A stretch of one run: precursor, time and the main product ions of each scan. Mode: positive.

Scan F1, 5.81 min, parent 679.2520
# mass,intensity
337.106,100
338.110,19
365.137,56
366.141,12

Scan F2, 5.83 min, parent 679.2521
# mass,intensity
337.104,100
338.109,17
365.136,59
366.138,13

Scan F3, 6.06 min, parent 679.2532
# mass,intensity
337.105,30
338.106,7
365.136,100
366.140,26

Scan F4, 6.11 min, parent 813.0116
# mass,intensity
85.100,10
87.043,17
89.060,58
90.065,6
121.064,15
131.074,9
133.087,29
134.091,6
144.078,16
147.080,9
149.097,8
150.104,6
166.090,9
167.111,6
168.109,6
177.112,23
221.141,7
247.204,29
248.213,9
265.167,6
287.139,10
287.179,6
291.229,12
292.232,8
335.257,6
365.134,16
511.272,11
551.305,6
639.374,7
789.451,6
802.534,8
803.022,9
809.536,6
810.537,100
811.034,82
813.013,98

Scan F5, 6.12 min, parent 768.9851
# mass,intensity
85.101,5
87.043,7
89.059,24
121.062,5
133.087,21
134.090,3
146.099,3
147.079,4
149.096,3
175.100,5
177.112,12
199.129,3
221.138,5
243.159,3
247.205,10
248.213,2
255.150,2
273.222,3
291.234,11
309.196,3
407.208,4
451.228,6
495.257,4
728.407,3
757.993,10
758.495,7
759.002,3
760.471,5
760.972,6
765.445,2
765.493,4
766.416,3
766.507,62
767.014,58
767.422,5
768.987,100

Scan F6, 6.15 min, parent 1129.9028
# mass,intensity
149.132,3
163.148,4
177.165,3
195.139,6
209.154,4
245.229,3
249.187,4
263.201,4
323.273,6
341.285,13
359.296,100
360.298,25
361.304,4
735.594,6
736.599,3
753.605,29
754.607,15
755.610,4

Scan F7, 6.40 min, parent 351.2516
# mass,intensity
81.068,2
87.037,2
89.061,5
98.083,2
109.103,2
117.093,3
122.075,2
123.081,10
124.081,2
129.054,2
133.085,2
137.098,3
144.080,3
145.103,2
149.057,2
151.098,6
166.095,2
168.135,3
179.142,17
180.039,2
180.146,6
187.116,2
194.169,3
198.130,3
233.189,2
235.096,2
250.147,2
319.172,3
331.277,4
332.267,2
332.286,2
333.304,5
334.306,2
335.303,3
349.275,33
351.252,100

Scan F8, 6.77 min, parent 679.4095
# mass,intensity
120.080,16
121.085,4
146.066,3
212.240,8
221.131,5
267.136,9
284.241,100
285.247,18
286.238,7
312.239,4
337.103,10
338.111,5
350.169,4
365.134,20
366.137,9
385.290,19
386.289,8
395.273,19
396.272,8
413.281,13
414.283,4
542.342,6
543.338,4
560.358,9
661.406,5
677.480,71
679.413,86

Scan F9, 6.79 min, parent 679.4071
# mass,intensity
120.078,4
212.241,6
221.128,3
267.133,7
267.215,4
284.241,46
285.244,11
337.105,21
338.112,9
355.288,4
365.136,54
366.144,15
367.278,4
369.255,3
385.290,11
395.273,13
396.278,4
413.284,7
661.403,3
677.482,100
679.414,35

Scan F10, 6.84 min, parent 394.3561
# mass,intensity
83.086,3
85.098,4
89.059,26
99.119,5
107.070,3
113.132,4
133.086,16
151.096,7
177.112,4
183.207,5
195.123,63
197.129,3
377.326,100
378.293,4
378.332,17
394.362,4

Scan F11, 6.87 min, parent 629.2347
# mass,intensity
89.061,12
103.041,2
113.133,3
123.078,2
133.085,8
149.061,7
163.077,4
177.119,4
179.117,3
189.092,2
261.110,11
284.337,2
299.162,2
311.279,3
312.260,4
328.668,2
337.112,2
409.128,14
410.128,3
415.265,3
417.274,2
439.351,2
443.272,2
507.197,8
508.201,7
510.802,2
611.359,2
611.479,9
612.469,4
615.434,2
626.347,2
626.431,3
626.474,3
627.409,7
627.454,4
629.237,100

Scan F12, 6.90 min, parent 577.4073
# mass,intensity
397.348,48
398.352,11
415.358,4
575.413,100

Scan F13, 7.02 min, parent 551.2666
# mass,intensity
95.086,1
184.073,3
279.236,1
392.192,1
393.206,3
394.209,1
407.220,2
408.230,1
420.197,1
421.201,2
421.242,3
422.205,1
422.246,3
423.220,1
423.254,5
424.255,1
434.222,1
435.220,5
436.220,2
447.214,1
449.188,1
449.229,3
450.238,4
451.254,1
463.222,4
477.228,1
495.282,2
505.258,2
508.266,1
523.273,14
524.276,5
548.358,3
548.435,2
549.369,3
549.478,2
551.265,100

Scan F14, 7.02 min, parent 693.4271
# mass,intensity
120.081,16
121.086,3
124.074,3
154.082,3
203.115,4
221.130,6
226.253,8
231.114,5
249.124,5
267.138,11
281.236,4
282.281,5
298.258,89
299.259,26
300.259,3
326.251,3
338.113,3
350.175,4
399.306,22
400.317,3
409.288,17
410.293,7
411.305,5
427.300,23
428.301,4
510.410,9
556.350,4
557.361,4
574.367,7
575.374,3
675.408,5
690.436,3
691.380,4
691.468,24
691.496,31
693.427,100

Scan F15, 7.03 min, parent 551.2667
# mass,intensity
171.116,2
177.127,2
184.068,2
278.226,2
369.342,2
379.176,2
380.736,2
392.202,3
393.209,3
394.218,3
406.219,2
407.226,4
421.202,5
422.212,3
422.244,4
423.253,7
424.261,3
434.204,3
435.181,3
435.219,14
436.224,3
449.192,4
449.235,5
450.239,2
463.214,5
465.224,2
495.273,4
496.281,2
523.273,17
524.272,6
533.251,2
548.331,2
548.374,4
548.444,2
549.377,9
551.266,100

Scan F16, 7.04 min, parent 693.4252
# mass,intensity
120.078,9
142.085,11
146.063,6
154.088,11
226.253,15
249.127,5
267.134,8
281.236,7
282.274,6
298.256,100
299.258,23
300.254,10
311.246,4
326.274,6
394.291,4
399.304,33
400.313,5
409.288,20
410.293,4
411.281,5
418.379,5
427.298,5
480.406,4
510.374,7
510.422,17
528.437,6
529.432,4
556.351,4
574.364,7
672.476,5
690.426,4
690.491,6
691.335,5
691.455,32
691.489,34
693.426,67

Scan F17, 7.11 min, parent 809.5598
# mass,intensity
133.085,1
189.167,2
211.059,1
247.236,2
251.231,1
253.783,1
264.178,1
293.132,1
329.221,1
337.098,3
338.104,2
350.326,1
365.128,3
401.269,2
431.315,2
433.295,3
475.302,2
479.348,1
483.331,2
485.334,2
491.325,1
493.317,1
495.336,3
496.357,1
506.349,1
552.531,2
789.629,1
805.535,2
805.605,6
806.563,3
806.611,3
807.418,3
807.471,1
807.537,4
807.590,1
809.561,100

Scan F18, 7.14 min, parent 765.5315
# mass,intensity
89.060,3
133.086,3
146.093,2
163.066,3
177.113,5
195.101,2
300.099,2
305.147,2
319.228,3
322.221,2
337.071,2
337.113,4
343.019,2
346.204,2
365.137,3
380.305,2
419.202,2
423.354,3
445.145,2
449.302,23
450.313,9
451.321,3
453.323,2
741.780,2
744.462,2
744.555,3
745.566,3
761.424,2
762.422,3
762.471,3
762.501,4
762.582,7
763.462,3
763.503,4
763.555,2
765.536,100

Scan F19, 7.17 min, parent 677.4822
# mass,intensity
163.075,1
195.121,1
201.063,1
242.289,1
266.010,1
294.129,1
307.265,1
333.281,1
333.872,1
337.106,15
338.110,1
349.250,1
364.299,1
365.137,21
366.139,3
368.222,1
638.465,1
656.473,1
657.466,1
659.459,1
673.451,1
673.530,1
674.294,1
674.438,1
674.495,1
674.556,1
675.425,2
675.493,1
677.482,100

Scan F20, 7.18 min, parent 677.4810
# mass,intensity
133.087,2
163.074,2
337.105,41
338.105,6
365.014,2
365.090,2
365.135,54
366.142,9
431.294,2
437.321,2
660.476,2
675.346,2
675.400,3
675.459,4
677.483,100

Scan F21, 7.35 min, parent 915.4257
# mass,intensity
179.068,4
259.039,7
315.100,8
471.176,4
527.240,5
545.251,4
601.311,100
602.319,22
603.316,5
677.981,3

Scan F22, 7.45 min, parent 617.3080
# mass,intensity
99.117,3
121.101,6
147.119,5
161.097,4
177.031,4
179.062,4
180.070,5
227.176,4
235.136,4
239.147,3
241.207,4
248.151,3
259.038,6
268.177,3
269.137,8
275.033,3
277.227,4
315.093,7
319.224,4
321.269,5
322.275,5
333.323,3
336.230,6
389.170,6
391.254,3
394.350,3
396.932,4
540.275,4
598.493,7
613.422,8
614.447,14
615.327,6
615.455,100
617.308,80

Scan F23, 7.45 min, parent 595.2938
# mass,intensity
419.218,3
431.193,4
433.204,3
433.244,3
446.216,4
447.220,6
460.226,5
461.239,6
462.238,4
505.225,8
533.254,7
534.253,6
535.264,4
575.461,4
593.278,100
595.291,36

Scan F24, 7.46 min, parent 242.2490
# mass,intensity
84.082,3
85.098,3
98.105,2
116.002,2
181.080,3
207.108,4
213.989,2
242.250,100

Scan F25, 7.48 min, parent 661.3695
# mass,intensity
85.057,3
105.070,3
111.082,3
148.092,3
175.154,3
249.149,4
263.118,3
279.233,3
300.241,3
309.216,3
310.214,4
310.243,3
333.165,4
337.105,100
338.100,15
347.257,49
348.250,6
349.258,3
357.160,5
362.223,4
402.232,3
445.351,5
449.390,3
473.329,4
523.467,4
562.249,3
609.387,3
621.422,3
625.478,3
641.509,6
657.459,4
658.450,13
658.497,4
659.413,11
659.436,10
659.494,8

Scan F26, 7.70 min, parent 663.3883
# mass,intensity
337.105,100
338.108,19
349.274,19
350.276,5
661.370,5

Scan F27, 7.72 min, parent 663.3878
# mass,intensity
337.107,100
338.111,15
349.275,13
350.275,5
661.363,9
661.455,6
661.504,5
663.391,4

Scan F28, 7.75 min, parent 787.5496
# mass,intensity
168.114,6
172.972,5
195.100,9
239.093,6
295.228,7
337.106,19
356.258,6
357.278,8
365.132,13
369.177,5
395.257,36
396.265,8
397.271,11
409.284,7
415.281,12
423.320,6
437.237,6
455.364,7
457.259,9
466.336,5
469.338,6
474.295,6
475.295,7
475.339,20
485.336,10
486.368,6
490.314,6
745.552,6
771.572,6
783.552,14
784.478,9
784.566,8
785.492,10
785.561,16
785.623,7
787.553,100

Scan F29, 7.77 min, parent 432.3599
# mass,intensity
83.085,5
85.102,6
96.089,6
115.052,5
121.101,11
135.087,7
138.063,5
139.073,5
143.087,5
150.071,10
151.077,61
152.079,8
169.098,5
173.092,5
175.109,5
175.143,5
178.084,6
189.009,7
189.156,6
191.107,13
197.838,9
247.142,5
255.141,6
283.199,5
285.189,6
317.251,6
383.329,5
397.343,6
402.268,5
413.314,6
413.369,6
414.346,100
415.354,47
416.344,9
429.344,8
432.361,24

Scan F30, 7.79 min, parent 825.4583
# mass,intensity
117.091,8
133.100,6
139.118,7
161.131,4
194.161,5
243.162,6
261.187,8
281.141,15
290.148,6
309.168,9
349.180,5
357.278,12
365.138,22
366.138,8
383.290,5
409.342,5
423.341,12
445.668,5
450.363,5
455.347,5
479.256,9
485.355,5
556.328,5
567.309,10
680.394,5
710.292,5
808.552,4
809.581,6
821.573,14
822.562,18
822.655,6
823.538,12
823.587,11
825.459,100

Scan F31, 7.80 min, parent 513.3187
# mass,intensity
81.069,3
86.889,4
121.102,3
131.091,4
138.099,3
147.096,3
147.118,6
149.135,4
151.074,3
159.113,3
173.134,4
175.149,3
187.148,6
189.165,4
191.176,7
192.181,4
201.159,7
211.130,3
227.181,5
229.195,4
233.148,4
255.112,3
257.265,5
279.225,3
280.847,3
313.190,6
337.109,3
390.344,4
404.450,4
413.360,3
423.327,6
510.387,8
510.820,3
511.271,3
511.397,16
513.321,100

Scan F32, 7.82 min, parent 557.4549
# mass,intensity
87.042,16
95.083,4
110.106,5
131.084,7
135.119,10
136.119,6
161.130,8
163.114,6
173.073,5
175.148,11
183.131,5
185.134,4
186.121,5
199.156,4
201.164,5
211.146,6
217.196,5
233.164,7
249.190,5
291.229,10
311.293,5
357.083,6
371.286,4
374.268,4
391.375,4
415.358,7
461.358,5
515.372,22
516.368,9
521.450,7
522.433,4
539.447,5
540.445,5
554.364,5
555.424,39
557.454,100

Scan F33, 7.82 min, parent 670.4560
# mass,intensity
81.032,2
90.977,4
109.097,3
117.090,6
137.111,3
175.135,3
191.006,3
215.141,6
222.847,2
233.177,5
244.167,6
310.374,3
311.295,3
379.193,3
399.230,2
414.395,2
425.323,3
429.286,3
443.289,2
613.337,3
659.466,4
659.963,5
667.362,4
667.467,7
667.980,5
668.393,4
668.485,15
670.455,100

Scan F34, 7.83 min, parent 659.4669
# mass,intensity
81.031,45
117.092,100
133.086,24
163.074,15
175.133,52
186.124,52
215.146,43
223.176,12
231.141,13
233.138,18
233.174,43
244.038,18
244.167,25
273.184,30
291.212,30
305.164,16
337.107,15
389.254,12
447.241,12
469.337,15
547.430,14
563.375,15
621.422,20
640.522,21
656.417,16
656.490,17
656.535,43
656.874,14
657.380,17
657.466,68

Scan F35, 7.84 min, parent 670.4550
# mass,intensity
109.101,2
117.091,6
123.089,2
133.084,2
157.131,2
175.132,9
186.121,7
215.145,15
244.170,4
273.184,4
273.704,2
280.254,2
291.213,5
321.027,2
331.200,4
335.235,3
337.098,2
375.218,2
389.253,3
447.296,3
503.317,2
604.409,2
604.782,2
637.413,3
667.393,3
667.449,4
667.518,6
667.984,5
668.360,3
668.492,11
668.618,2
670.456,100

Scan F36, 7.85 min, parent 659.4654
# mass,intensity
81.030,14
89.056,15
99.080,25
101.098,19
117.089,100
118.090,22
133.087,24
142.945,14
157.122,15
175.133,40
176.136,15
186.124,98
233.173,30
234.180,13
244.166,30
255.159,18
256.126,13
273.193,28
291.125,12
291.216,28
302.207,18
313.203,15
331.229,30
345.241,17
389.245,16
390.258,12
418.794,12
545.365,23
621.426,28
639.493,12
656.402,21
656.501,21
656.526,25
657.472,58

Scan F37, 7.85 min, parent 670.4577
# mass,intensity
117.090,13
131.070,2
175.135,5
186.079,2
186.127,4
215.090,2
215.146,12
233.174,8
244.080,2
244.167,7
256.166,2
301.219,2
331.205,3
333.196,3
345.249,3
357.318,2
376.265,3
412.291,2
447.293,2
478.331,3
500.364,2
512.827,2
622.421,2
654.517,2
655.472,2
659.466,2
667.410,2
667.513,10
667.972,13
668.372,3
668.465,7
668.629,2
670.457,100

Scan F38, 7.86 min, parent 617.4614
# mass,intensity
81.032,4
183.175,3
200.118,6
229.152,3
262.203,3
293.242,3
296.261,3
299.257,8
313.182,3
335.173,3
337.238,14
500.406,3
601.503,3
614.436,4
614.481,9
614.899,3
615.460,89
617.461,100

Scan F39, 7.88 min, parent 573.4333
# mass,intensity
81.071,5
87.042,3
95.085,5
123.115,3
131.082,4
149.060,6
165.018,8
171.037,3
175.148,3
177.167,4
195.139,4
205.197,4
211.026,2
239.020,5
257.029,13
258.035,3
261.105,3
277.210,3
279.236,12
280.232,5
287.248,3
295.230,3
313.090,7
315.131,3
337.109,3
370.157,3
389.350,4
499.288,3
553.410,3
556.449,4
557.452,8
558.461,5
570.495,3
571.395,3
571.434,6
573.434,100

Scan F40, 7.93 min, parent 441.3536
# mass,intensity
87.043,1
95.084,2
97.100,1
111.116,2
125.098,1
127.077,1
137.129,1
151.152,2
157.070,2
158.102,1
159.113,2
173.129,3
175.036,1
207.172,2
231.142,2
232.169,2
257.028,1
276.116,1
280.087,2
311.281,2
313.256,2
334.258,2
352.691,2
361.982,2
383.327,4
423.330,4
424.336,4
425.344,15
426.347,5
438.364,3
438.505,19
439.246,2
439.380,3
439.464,2
439.516,7
441.354,100

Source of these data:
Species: Homo sapiens
MS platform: maXis
Preparation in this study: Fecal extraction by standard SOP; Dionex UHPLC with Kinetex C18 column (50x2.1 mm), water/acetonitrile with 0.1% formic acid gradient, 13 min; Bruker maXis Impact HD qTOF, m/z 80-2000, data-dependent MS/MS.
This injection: material: feces
Title: Danone fermentation study
